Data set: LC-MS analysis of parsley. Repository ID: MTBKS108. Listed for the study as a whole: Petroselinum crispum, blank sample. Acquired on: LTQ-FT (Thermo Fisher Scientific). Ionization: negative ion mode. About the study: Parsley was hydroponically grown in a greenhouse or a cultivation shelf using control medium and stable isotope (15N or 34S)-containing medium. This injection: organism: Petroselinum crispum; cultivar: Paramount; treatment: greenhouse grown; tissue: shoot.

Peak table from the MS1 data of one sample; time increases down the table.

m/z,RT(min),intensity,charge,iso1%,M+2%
651.2227,42.63,2.6e4,1,33,-
1127.6516,42.63,2.3e4,-,-,-
643.2252,42.63,2.3e4,1,37,-
545.1886,42.63,2.1e4,-,-,-
409.2570,42.63,2.1e4,-,-,-
1123.2966,42.63,2.0e4,-,-,-
1125.8865,42.63,1.9e4,-,-,-
673.2258,42.63,1.9e4,-,-,-
1069.3796,42.67,8.3e4,1,66,19
923.3202,42.67,8.0e4,1,45,23
1031.2134,42.67,6.9e4,1,57,-
815.2628,42.67,4.8e4,1,53,-
526.1864,42.67,4.7e4,-,-,-
705.1138,42.67,4.1e4,-,-,-
130.2414,42.67,3.9e4,-,-,-
751.3046,42.67,3.3e4,1,34,-
967.4326,42.67,3.1e4,-,-,-
1120.6221,42.67,3.0e4,-,-,-
1007.3626,42.67,2.9e4,-,-,-
1023.2642,42.67,2.7e4,1,62,-
667.2100,42.67,2.5e4,-,-,-
481.1371,42.67,2.4e4,-,-,-
480.4381,42.67,2.1e4,-,-,-
552.5004,42.67,1.8e4,-,-,-
1051.2956,42.71,4.8e4,1,60,18
629.1924,42.71,3.1e4,-,-,-
1124.1259,42.71,2.8e4,-,-,-
552.4920,42.71,2.5e4,-,-,-
1122.3711,42.71,2.5e4,-,-,-
1113.4053,42.71,2.4e4,-,-,-
891.2583,42.71,2.3e4,-,-,-
673.1758,42.71,2.2e4,1,36,-
704.1051,42.71,2.2e4,-,-,-
841.1323,42.71,1.9e4,-,-,-
689.1499,42.71,1.9e4,-,-,-
845.0867,42.71,1.8e4,-,-,-
685.3295,42.71,1.8e4,-,-,-
757.2570,42.75,4.7e4,1,50,-
721.2932,42.75,3.8e4,1,29,-
949.2987,42.75,3.4e4,1,54,-
861.2107,42.75,3.0e4,1,48,-
841.2057,42.75,3.0e4,1,38,-
565.1571,42.75,2.8e4,-,-,-
805.3148,42.75,2.7e4,-,-,-
480.4505,42.75,2.4e4,-,-,-
1167.3080,42.75,2.4e4,-,-,-
613.8992,42.75,2.3e4,-,-,-
1025.3149,42.75,2.1e4,-,-,-
457.2116,42.79,7.8e4,1,16,-
783.3115,42.79,7.4e4,1,36,-
515.1412,42.79,5.5e4,1,28,-
833.3086,42.79,4.1e4,1,51,-
779.3138,42.79,3.8e4,1,41,-
581.5896,42.79,3.6e4,-,-,-
843.2936,42.79,3.2e4,1,68,-
526.2013,42.79,3.0e4,-,-,-
859.3626,42.79,2.5e4,-,-,-
427.1979,42.79,2.1e4,-,-,-
735.2259,42.79,1.9e4,-,-,-
663.1932,42.83,7.7e4,1,32,-
883.2879,42.83,6.1e4,1,39,20
919.3103,42.83,6.0e4,1,43,-
531.1728,42.83,5.3e4,1,22,-
965.2580,42.83,4.8e4,1,51,-
871.2517,42.83,4.2e4,1,47,-
861.4131,42.83,3.6e4,1,43,-
581.5997,42.83,2.7e4,-,-,-
639.1573,42.83,2.7e4,-,-,-
873.2696,42.83,2.4e4,-,-,-
454.1724,42.83,2.0e4,-,-,-
471.1878,42.83,2.0e4,-,-,-
1019.2319,42.87,1.9e4,1,48,-
500.1780,42.87,1.9e4,-,-,-
865.4078,42.87,1.8e4,-,-,-
429.2135,42.87,1.7e4,-,-,-
697.2352,42.90,7.4e4,1,33,-
719.2773,42.90,5.2e4,1,38,-
897.2308,42.90,3.6e4,1,48,-
767.2773,42.90,2.6e4,1,45,-
977.3686,42.90,2.1e4,1,45,-
667.2245,42.94,3.9e4,1,31,-
841.3498,42.94,3.3e4,1,45,-
827.2046,42.94,3.2e4,1,38,-
857.1998,42.94,3.0e4,1,40,-
547.1676,42.94,2.9e4,-,-,-
557.1882,42.94,2.8e4,1,29,-
526.1829,42.94,2.5e4,-,-,-
581.5670,42.94,2.5e4,-,-,-
619.2247,42.94,2.4e4,-,-,-
393.1771,42.94,2.2e4,-,-,-
715.2458,42.94,2.2e4,-,-,-
1097.4653,42.94,1.8e4,1,51,-
549.2196,42.97,5.3e4,1,28,-
875.3922,42.97,4.4e4,1,50,-
441.1770,42.97,2.8e4,-,-,-
805.2772,42.97,2.0e4,-,-,-
1049.4079,42.97,2.0e4,1,58,-
783.2353,43.00,6.8e4,1,40,-
337.0932,43.00,6.4e4,1,15,-
651.2671,43.00,4.3e4,1,33,-
1005.3096,43.00,2.9e4,1,38,-
526.1933,43.00,2.3e4,-,-,-
695.2192,43.03,8.9e4,1,32,-
341.1245,43.03,5.3e4,1,19,-
833.3447,43.03,5.1e4,1,39,-
749.1937,43.03,3.6e4,1,40,-
957.2518,43.03,3.2e4,1,50,-
753.2250,43.03,3.1e4,1,29,-
387.1301,43.03,3.0e4,1,20,-
631.2612,43.03,2.5e4,1,40,-
345.1558,43.03,2.3e4,-,-,-
613.2143,43.07,4.8e4,1,31,-
655.2821,43.07,2.7e4,1,24,-
650.0180,43.07,2.7e4,-,-,-
526.2080,43.07,2.6e4,-,-,-
559.2977,43.07,2.0e4,-,-,-
613.9067,43.07,2.0e4,-,-,-
771.1987,43.10,4.7e4,-,-,-
649.2353,43.10,2.9e4,1,34,-
1007.3611,43.10,2.6e4,1,41,-
837.3761,43.10,2.5e4,1,40,-
809.2873,43.10,2.3e4,1,46,-
1093.2320,43.10,2.1e4,1,48,-
1100.3253,43.10,1.9e4,-,-,-
593.2817,43.13,4.9e4,1,33,-
734.2302,43.13,4.5e4,-,-,-
663.2871,43.13,4.5e4,1,37,-
803.3347,43.13,2.9e4,1,31,-
581.5780,43.13,2.3e4,-,-,-
1011.3925,43.13,1.9e4,1,41,-
581.6059,43.16,2.3e4,-,-,-
526.2164,43.16,2.2e4,-,-,-
405.1770,43.16,2.1e4,-,-,-
517.1203,43.16,1.9e4,-,-,-
507.1986,43.16,1.7e4,-,-,-
973.4494,43.19,6.2e4,1,53,21
454.1657,43.19,3.7e4,1,31,-
629.2452,43.19,3.4e4,1,30,-
977.4809,43.19,2.8e4,1,34,-
1137.2947,43.19,2.2e4,1,54,-
1143.3413,43.19,2.2e4,1,44,-
772.2022,43.19,2.0e4,1,26,-
528.2302,43.19,2.0e4,-,-,-
873.3398,43.19,2.0e4,1,48,-
1095.4863,43.23,3.4e4,1,58,18
617.2090,43.23,3.0e4,-,-,-
955.2719,43.23,1.7e4,1,56,-
451.1825,43.23,1.7e4,-,-,-
543.1723,43.26,9.3e4,1,23,-
1005.3814,43.26,2.1e4,1,60,-
435.1301,43.26,2.0e4,-,-,-
881.4022,43.30,3.2e4,1,37,-
645.2041,43.30,2.0e4,1,36,-
497.1666,43.30,2.0e4,-,-,-
969.4187,43.33,6.9e4,1,46,11
567.2660,43.33,1.8e4,-,-,-
1381.2295,43.33,1.8e4,-,-,-
591.2660,43.37,5.2e4,1,29,-
688.2245,43.37,4.8e4,-,-,-
651.2506,43.37,3.5e4,1,23,-
581.5965,43.37,2.9e4,-,-,-
637.1413,43.37,2.8e4,1,27,-
931.2878,43.37,2.2e4,1,58,-
1001.2779,43.37,2.1e4,1,46,-
697.3650,43.40,8.3e4,1,31,-
383.1350,43.40,4.9e4,-,-,-
734.2299,43.40,4.7e4,1,38,-
517.1568,43.40,3.8e4,1,21,-
529.1569,43.40,2.0e4,-,-,-
847.3246,43.43,7.1e4,1,39,-
377.1820,43.43,2.8e4,-,-,-
809.3818,43.43,1.8e4,-,-,-
1027.4032,43.46,7.5e4,1,53,14
547.2039,43.46,5.1e4,-,-,-
347.1715,43.46,3.4e4,-,-,-
581.5792,43.46,3.0e4,-,-,-
526.1919,43.46,2.8e4,-,-,-
649.9969,43.46,2.7e4,-,-,-
1097.3936,43.46,2.2e4,-,-,-
613.8876,43.46,2.2e4,-,-,-
480.4358,43.46,1.9e4,-,-,-
1199.3323,43.46,1.8e4,-,-,-
690.6194,43.46,1.8e4,-,-,-
545.1882,43.49,8.1e4,1,26,-
1093.4346,43.49,7.4e4,1,57,27
1179.3630,43.49,6.9e4,1,47,24
383.1352,43.49,6.6e4,1,22,-
341.1246,43.49,3.9e4,-,-,-
1011.4657,43.49,3.4e4,1,63,-
825.2102,43.49,2.8e4,1,42,-
855.3878,43.49,2.2e4,1,33,-
783.2355,43.49,2.0e4,1,51,-
957.2883,43.49,2.0e4,1,47,-
1085.3875,43.52,9.2e4,1,53,23
905.3094,43.52,8.9e4,1,42,11
463.1826,43.52,7.1e4,1,20,-
975.2995,43.52,6.3e4,1,48,13
889.3715,43.52,5.6e4,1,49,16
1069.4510,43.52,3.1e4,1,62,-
526.2007,43.52,2.6e4,-,-,-
